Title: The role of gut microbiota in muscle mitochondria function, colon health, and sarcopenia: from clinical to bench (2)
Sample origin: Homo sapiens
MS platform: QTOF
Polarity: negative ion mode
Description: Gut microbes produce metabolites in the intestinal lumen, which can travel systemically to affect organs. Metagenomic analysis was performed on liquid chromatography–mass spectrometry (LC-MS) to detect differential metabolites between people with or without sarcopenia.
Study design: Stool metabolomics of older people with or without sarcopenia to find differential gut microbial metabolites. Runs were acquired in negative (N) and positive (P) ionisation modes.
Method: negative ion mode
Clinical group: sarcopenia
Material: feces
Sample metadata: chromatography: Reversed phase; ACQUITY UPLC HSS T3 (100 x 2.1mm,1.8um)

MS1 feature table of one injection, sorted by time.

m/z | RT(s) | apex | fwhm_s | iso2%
689.349 | 514 | 5.0e2 | 3 | -
453.279 | 514 | 4.4e2 | 7 | -
398.217 | 514 | 3.9e2 | 3 | -
557.317 | 514 | 3.2e2 | 2 | -
172.884 | 514 | 2.8e2 | 3 | -
716.368 | 515 | 5.6e2 | 3 | -
201.906 | 515 | 2.9e2 | 2 | -
222.952 | 516 | 8.3e2 | 18 | -
645.024 | 516 | 1.3e3 | 3 | 40
254.058 | 516 | 9.7e2 | 3 | -
623.115 | 516 | 9.2e2 | 3 | -
627.058 | 516 | 8.0e2 | 2 | -
828.471 | 516 | 3.7e2 | 2 | -
765.476 | 516 | 3.1e2 | 2 | -
538.349 | 517 | 1.0e3 | 4 | -
141.016 | 517 | 8.0e2 | 79 | -
495.367 | 517 | 4.7e2 | 2 | -
478.275 | 518 | 1.2e3 | 4 | -
479.245 | 518 | 6.5e2 | 5 | -
500.257 | 518 | 5.9e2 | 4 | -
60.988 | 518 | 3.9e2 | 16 | -
210.999 | 519 | 3.1e2 | 4 | -
510.235 | 521 | 5.1e2 | 4 | -
534.279 | 521 | 4.8e2 | 4 | -
650.865 | 521 | 4.1e2 | 43 | -
255.232 | 521 | 1.4e3 | 4 | -
908.529 | 521 | 6.0e2 | 4 | -
927.541 | 521 | 4.2e2 | 3 | -
550.244 | 521 | 3.5e2 | 3 | -
328.964 | 521 | 3.2e2 | 2 | -
537.255 | 522 | 1.3e3 | 5 | -
666.331 | 522 | 6.2e2 | 3 | -
167.985 | 522 | 4.9e2 | 2 | -
391.960 | 522 | 4.5e2 | 2 | -
311.222 | 523 | 1.1e3 | 3 | -
197.190 | 525 | 3.7e2 | 37 | -
542.330 | 525 | 3.4e2 | 6 | -
500.912 | 525 | 2.7e2 | 4 | -
481.261 | 526 | 1.6e3 | 5 | -
245.894 | 526 | 1.0e3 | 29 | -
497.292 | 526 | 5.9e2 | 7 | -
530.300 | 526 | 1.4e3 | 4 | 41
612.259 | 526 | 1.2e3 | 4 | -
197.906 | 526 | 5.9e2 | 27 | -
480.308 | 527 | 8.5e2 | 4 | -
299.201 | 527 | 6.9e2 | 3 | -
950.575 | 527 | 6.2e2 | 6 | -
307.203 | 527 | 7.7e2 | 3 | -
309.202 | 527 | 3.3e2 | 2 | -
479.336 | 528 | 6.1e2 | 18 | -
467.245 | 528 | 1.2e3 | 4 | -
160.935 | 529 | 4.1e2 | 11 | -
373.274 | 529 | 1.1e3 | 4 | -
535.398 | 529 | 4.2e2 | 3 | -
511.353 | 529 | 3.6e2 | 2 | -
170.887 | 529 | 3.1e2 | 9 | -
239.067 | 530 | 1.3e3 | 5 | -
538.372 | 530 | 4.7e2 | 3 | -
951.580 | 530 | 3.1e2 | 5 | -
540.223 | 531 | 1.2e3 | 7 | -
911.498 | 531 | 4.3e2 | 4 | -
556.181 | 531 | 3.9e2 | 6 | -
521.301 | 531 | 3.6e2 | 2 | -
485.326 | 532 | 8.9e2 | 3 | -
555.171 | 532 | 7.0e2 | 7 | -
933.480 | 532 | 4.8e2 | 4 | -
204.971 | 532 | 3.1e2 | 4 | -
241.793 | 533 | 4.3e2 | 17 | -
541.226 | 533 | 3.6e2 | 5 | -
477.228 | 533 | 1.3e3 | 7 | -
331.203 | 534 | 6.4e2 | 3 | -
313.237 | 534 | 5.5e2 | 3 | -
101.925 | 534 | 4.1e2 | 35 | -
572.118 | 535 | 7.8e2 | 3 | -
1077.686 | 535 | 7.0e2 | 3 | -
254.058 | 535 | 6.8e2 | 2 | -
645.023 | 535 | 5.7e2 | 2 | -
657.411 | 535 | 1.2e3 | 3 | 34
627.056 | 535 | 3.9e2 | 3 | -
511.352 | 535 | 3.8e2 | 2 | -
623.115 | 535 | 3.7e2 | 2 | -
495.276 | 535 | 3.1e2 | 8 | -
535.398 | 536 | 7.2e2 | 3 | -
295.264 | 536 | 4.2e2 | 32 | -
533.383 | 536 | 3.1e2 | 2 | -
271.227 | 537 | 1.1e3 | 4 | -
199.170 | 538 | 1.5e3 | 39 | -
355.263 | 538 | 1.2e3 | 16 | -
551.391 | 538 | 3.0e2 | 4 | -
241.180 | 539 | 1.3e3 | 5 | -
281.247 | 539 | 3.5e2 | 5 | -
234.819 | 539 | 3.3e2 | 4 | -
102.924 | 539 | 3.1e2 | 6 | -
311.222 | 540 | 4.2e2 | 5 | -
500.912 | 540 | 3.2e2 | 19 | -
537.413 | 541 | 5.2e2 | 2 | -
249.962 | 541 | 3.0e2 | 3 | -
513.369 | 541 | 3.2e2 | 2 | -
299.201 | 542 | 1.1e3 | 3 | -
243.196 | 542 | 6.4e2 | 3 | -
399.285 | 542 | 2.7e2 | 6 | -
657.410 | 542 | 9.7e2 | 3 | 41
684.431 | 542 | 9.6e2 | 3 | -
257.211 | 543 | 1.2e3 | 39 | -
681.456 | 543 | 1.2e3 | 4 | -
315.196 | 543 | 8.4e2 | 3 | -
378.191 | 543 | 5.7e2 | 3 | -
255.196 | 543 | 4.9e2 | 56 | -
429.189 | 543 | 4.9e2 | 3 | -
466.292 | 544 | 5.4e2 | 7 | -
345.243 | 545 | 1.1e3 | 25 | -
293.211 | 545 | 1.5e3 | 6 | -
492.291 | 546 | 1.7e3 | 5 | -
514.273 | 546 | 7.4e2 | 5 | -
321.242 | 546 | 1.2e3 | 3 | -
471.345 | 546 | 5.8e2 | 4 | -
101.002 | 546 | 4.3e2 | 51 | -
102.924 | 547 | 2.6e2 | 3 | -
770.861 | 548 | 3.2e2 | 45 | -
204.970 | 549 | 3.1e2 | 19 | -
209.949 | 550 | 1.0e3 | 7 | -
59.015 | 552 | 4.8e2 | 35 | -
482.251 | 552 | 2.9e2 | 8 | -
527.347 | 554 | 3.3e2 | 2 | -
551.392 | 554 | 3.2e2 | 7 | -
379.245 | 554 | 3.6e2 | 3 | -
466.292 | 555 | 6.6e2 | 3 | -
471.345 | 555 | 4.4e2 | 3 | -
160.936 | 555 | 2.8e2 | 4 | -
333.219 | 556 | 1.0e3 | 5 | -
457.292 | 556 | 6.5e2 | 4 | -
335.216 | 556 | 4.0e2 | 4 | -
411.266 | 556 | 1.5e3 | 3 | -
435.310 | 556 | 6.4e2 | 4 | -
413.263 | 556 | 4.3e2 | 2 | -
612.893 | 556 | 2.9e2 | 5 | -
460.266 | 557 | 6.7e2 | 3 | -
247.169 | 557 | 5.7e2 | 6 | -
364.224 | 557 | 5.5e2 | 3 | -
101.925 | 557 | 4.2e2 | 25 | -
507.366 | 557 | 4.1e2 | 21 | -
428.173 | 557 | 1.1e3 | 4 | -
103.977 | 557 | 8.3e2 | 121 | -
413.225 | 557 | 3.8e2 | 2 | -
380.278 | 557 | 3.8e2 | 3 | -
481.351 | 557 | 3.1e2 | 4 | -
356.235 | 558 | 5.1e2 | 3 | -
500.912 | 558 | 2.9e2 | 12 | -
212.910 | 559 | 3.7e2 | 21 | -
226.978 | 560 | 2.7e2 | 3 | -
571.334 | 561 | 1.0e3 | 4 | -
544.315 | 561 | 6.0e2 | 4 | -
197.906 | 561 | 3.6e2 | 10 | -
568.359 | 561 | 8.7e2 | 5 | -
626.274 | 562 | 6.1e2 | 5 | -
471.346 | 562 | 3.8e2 | 2 | -
462.297 | 563 | 1.2e3 | 4 | -
269.211 | 563 | 3.7e2 | 5 | -
536.311 | 564 | 4.7e2 | 9 | -
538.326 | 564 | 2.8e2 | 5 | -
255.196 | 565 | 3.1e2 | 8 | -
154.945 | 566 | 4.1e2 | 4 | -
82.954 | 567 | 3.0e2 | 7 | -
257.212 | 568 | 3.2e2 | 4 | -
612.893 | 569 | 2.8e2 | 5 | -
199.170 | 569 | 2.7e2 | 3 | -
376.175 | 570 | 6.3e2 | 3 | -
313.180 | 570 | 9.3e2 | 4 | -
427.173 | 570 | 4.0e2 | 2 | -
119.948 | 570 | 2.8e2 | 3 | -
211.170 | 571 | 6.1e2 | 5 | -
248.902 | 571 | 3.2e2 | 6 | -
146.966 | 572 | 1.2e3 | 53 | -
201.906 | 573 | 5.5e2 | 37 | -
237.185 | 573 | 4.2e2 | 2 | -
269.211 | 573 | 3.4e2 | 14 | -
213.186 | 573 | 1.2e3 | 24 | -
199.170 | 574 | 6.2e2 | 4 | -
481.352 | 574 | 2.9e2 | 3 | -
770.861 | 576 | 3.3e2 | 14 | -
257.211 | 577 | 8.0e2 | 3 | -
398.326 | 577 | 4.5e2 | 2 | -
377.230 | 578 | 4.3e2 | 3 | -
265.147 | 578 | 2.5e2 | 4 | -
331.203 | 578 | 5.1e2 | 4 | -
380.204 | 578 | 4.1e2 | 3 | -
249.963 | 578 | 2.5e2 | 4 | -
197.962 | 580 | 5.6e2 | 117 | -
295.263 | 581 | 1.8e3 | 9 | -
535.308 | 581 | 1.5e3 | 7 | -
253.793 | 581 | 4.2e2 | 13 | -
227.201 | 581 | 3.9e2 | 9 | -
539.326 | 581 | 2.9e2 | 4 | -
212.910 | 583 | 5.4e2 | 21 | -
432.276 | 583 | 3.8e2 | 2 | -
612.893 | 583 | 3.4e2 | 20 | -
507.365 | 583 | 2.8e2 | 3 | -
456.256 | 584 | 4.9e2 | 3 | -
515.206 | 584 | 4.7e2 | 2 | -
199.851 | 584 | 3.1e2 | 5 | -
